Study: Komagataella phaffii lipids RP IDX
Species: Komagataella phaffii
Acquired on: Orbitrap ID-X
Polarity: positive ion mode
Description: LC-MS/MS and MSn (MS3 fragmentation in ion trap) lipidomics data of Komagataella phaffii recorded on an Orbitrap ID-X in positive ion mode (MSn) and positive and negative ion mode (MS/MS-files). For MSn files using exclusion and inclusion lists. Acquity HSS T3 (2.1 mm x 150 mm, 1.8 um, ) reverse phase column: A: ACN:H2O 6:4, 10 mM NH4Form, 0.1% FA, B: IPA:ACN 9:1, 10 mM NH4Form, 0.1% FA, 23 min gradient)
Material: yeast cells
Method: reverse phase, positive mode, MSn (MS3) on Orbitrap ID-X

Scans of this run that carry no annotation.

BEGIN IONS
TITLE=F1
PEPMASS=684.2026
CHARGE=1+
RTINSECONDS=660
359.0380 100
429.1180 86
354.8960 72
355.2230 51
428.7730 38
225.1120 36
239.1560 29
90.9530 26
227.0670 15
667.2810 15
END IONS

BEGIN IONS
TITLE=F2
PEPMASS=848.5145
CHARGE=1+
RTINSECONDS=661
780.6210 100
597.4910 36
831.4750 20
132.9610 14
225.2680 14
130.9620 14
722.6281 12
218.8690 11
344.8820 9
399.4120 8
END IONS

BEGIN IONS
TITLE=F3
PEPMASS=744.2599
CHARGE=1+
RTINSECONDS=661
575.5320 100
429.1700 92
355.0851 79
359.0161 42
340.9590 36
285.0280 34
370.9841 31
358.7050 21
169.9350 18
354.7621 12
END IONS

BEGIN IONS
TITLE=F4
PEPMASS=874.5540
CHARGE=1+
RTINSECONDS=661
806.6241 100
747.6431 71
623.4480 56
601.7510 26
748.2020 17
746.5490 12
828.5230 11
477.8600 11
808.7710 10
808.3970 6
END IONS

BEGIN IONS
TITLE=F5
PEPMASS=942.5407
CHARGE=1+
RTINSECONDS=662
806.7300 100
623.5580 36
747.5170 16
601.5851 14
807.6180 14
146.8640 12
828.4510 11
535.7970 6
133.0580 5
874.6310 5
END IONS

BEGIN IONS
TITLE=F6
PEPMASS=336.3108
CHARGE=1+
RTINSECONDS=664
151.0910 100
89.0270 51
133.1320 20
107.1230 14
207.1200 12
250.2440 11
71.0130 8
171.0720 7
161.2100 5
END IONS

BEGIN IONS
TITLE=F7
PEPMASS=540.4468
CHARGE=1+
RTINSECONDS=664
327.1870 100
133.1170 29
315.1771 21
89.0771 20
403.7430 14
507.0311 12
419.1620 10
282.0080 9
320.9960 9
220.7970 8
END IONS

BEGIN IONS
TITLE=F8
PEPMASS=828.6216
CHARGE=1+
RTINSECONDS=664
741.4401 100
784.7031 88
692.8470 76
760.7740 70
624.7681 48
556.8280 42
420.8221 14
488.8990 13
653.2761 10
430.8951 9
END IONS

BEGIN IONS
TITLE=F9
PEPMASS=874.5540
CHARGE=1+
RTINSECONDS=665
806.6611 100
747.4840 42
623.4840 35
623.9880 13
601.6060 12
808.0870 8
147.0040 5
857.7540 4
652.6730 4
467.0460 4
END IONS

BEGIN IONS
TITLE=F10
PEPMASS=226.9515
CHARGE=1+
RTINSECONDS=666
90.9520 100
158.8350 13
143.9650 3
84.8800 3
163.0400 3
125.9980 2
209.1550 2
182.1940 2
171.0740 1
56.9701 1
END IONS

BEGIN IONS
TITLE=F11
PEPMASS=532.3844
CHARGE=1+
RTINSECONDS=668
515.3320 100
277.2890 44
89.0180 35
396.6530 28
403.2201 27
233.1480 26
464.7250 25
104.9120 24
174.9181 22
242.9980 19
END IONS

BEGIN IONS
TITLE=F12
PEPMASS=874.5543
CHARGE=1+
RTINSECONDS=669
806.6251 100
623.4180 31
747.4880 24
807.0060 20
466.7300 16
393.6771 13
601.5070 8
874.5551 8
531.1940 8
624.2170 8
END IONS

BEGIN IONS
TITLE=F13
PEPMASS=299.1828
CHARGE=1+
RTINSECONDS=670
283.0730 100
69.0820 42
108.9210 32
281.2110 30
89.0100 28
133.0420 27
121.0670 22
156.1430 20
137.0130 19
254.1310 19
END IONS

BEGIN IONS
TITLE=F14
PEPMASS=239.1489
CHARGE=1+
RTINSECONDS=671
89.0530 100
133.0100 34
198.0750 17
161.1270 12
162.9740 9
119.0420 7
178.7920 5
END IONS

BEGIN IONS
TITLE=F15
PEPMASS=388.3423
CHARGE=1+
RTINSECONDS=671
129.0680 100
371.2140 92
147.0051 78
89.0611 74
110.9660 44
133.0120 42
327.1680 40
71.0830 30
259.0181 21
370.0560 18
END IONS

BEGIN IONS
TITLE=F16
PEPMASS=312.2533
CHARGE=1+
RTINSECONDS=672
183.0520 100
120.9561 14
239.0350 13
228.1210 10
164.8961 8
295.2050 8
187.1340 8
253.2630 7
221.1300 6
243.9330 6
END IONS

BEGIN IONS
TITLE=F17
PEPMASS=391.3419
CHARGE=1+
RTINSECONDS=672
149.0210 100
167.1310 23
113.1460 14
306.8040 9
186.9870 8
308.2020 7
197.8450 5
129.1560 5
234.8300 5
END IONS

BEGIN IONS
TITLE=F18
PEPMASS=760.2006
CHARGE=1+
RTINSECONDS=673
355.0630 100
371.1600 53
429.1590 35
285.0150 23
184.0721 22
358.9661 21
223.0750 19
340.9790 18
445.0540 15
299.1370 14
END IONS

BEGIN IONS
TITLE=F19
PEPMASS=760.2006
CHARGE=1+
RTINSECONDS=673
355.0570 100
371.1100 93
445.0610 58
429.0610 50
341.0171 39
266.9680 32
250.9370 14
743.4510 11
653.1570 8
325.0200 7
END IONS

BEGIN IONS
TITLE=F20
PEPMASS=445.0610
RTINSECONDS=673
73.0041 100
148.9590 49
341.0890 48
325.0610 30
225.0090 21
147.0090 19
358.8940 17
206.9120 5
359.2820 4
227.1110 4
END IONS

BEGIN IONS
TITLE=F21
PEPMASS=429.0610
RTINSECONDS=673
73.0720 100
149.0670 48
325.0810 45
341.1980 40
147.0140 23
340.8830 12
91.0420 8
358.9050 7
73.9370 6
208.9760 6
END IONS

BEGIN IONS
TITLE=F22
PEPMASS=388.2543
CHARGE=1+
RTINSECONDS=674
129.0501 100
146.9670 53
111.0220 50
371.1000 25
241.0980 23
252.9610 22
133.0040 19
328.8361 14
302.9720 14
177.1011 13
END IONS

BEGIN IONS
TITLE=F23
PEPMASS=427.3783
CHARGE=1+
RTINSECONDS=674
85.0300 100
110.9850 94
203.0480 77
71.0740 71
286.9590 62
392.2870 61
157.1290 55
268.9800 51
129.0130 50
359.0030 50
END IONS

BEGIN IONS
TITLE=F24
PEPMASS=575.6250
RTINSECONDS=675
95.0510 100
109.0810 95
85.0750 41
83.1190 39
133.0670 28
137.1750 24
121.0950 22
123.0900 22
175.0390 12
107.0930 12
END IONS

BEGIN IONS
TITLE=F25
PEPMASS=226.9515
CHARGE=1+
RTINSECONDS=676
91.0281 100
158.9900 14
85.0461 9
125.9410 5
121.0450 4
143.9570 3
166.9890 2
163.0041 2
54.9591 2
91.8980 2
END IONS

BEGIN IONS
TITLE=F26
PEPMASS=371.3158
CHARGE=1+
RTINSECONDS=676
129.0730 100
111.0930 91
146.9451 48
101.1070 47
235.0800 15
354.9250 11
284.9030 11
71.1001 10
259.2210 9
253.0130 6
END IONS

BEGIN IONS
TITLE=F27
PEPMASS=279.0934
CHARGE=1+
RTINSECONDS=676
148.9291 100
223.1040 92
194.9600 45
250.9710 45
200.9700 34
251.2720 24
167.1431 23
205.0610 22
220.1560 15
218.7790 13
END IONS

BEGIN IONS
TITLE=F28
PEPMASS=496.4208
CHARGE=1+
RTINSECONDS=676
283.1311 100
133.0820 49
479.2931 30
177.0391 16
89.0100 16
195.0530 14
443.4510 10
221.0160 9
454.3670 8
271.2090 8
END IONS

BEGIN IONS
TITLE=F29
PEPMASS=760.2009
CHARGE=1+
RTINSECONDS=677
355.1220 100
371.0851 45
429.1270 26
223.0491 22
359.0070 20
284.9211 16
341.0650 14
299.0830 13
184.0350 13
445.0790 11
END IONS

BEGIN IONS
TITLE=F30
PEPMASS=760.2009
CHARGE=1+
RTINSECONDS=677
371.1510 100
355.0391 89
429.1400 48
445.1421 44
341.0041 42
266.9821 27
504.2560 25
439.2430 21
717.4611 15
250.9590 12
END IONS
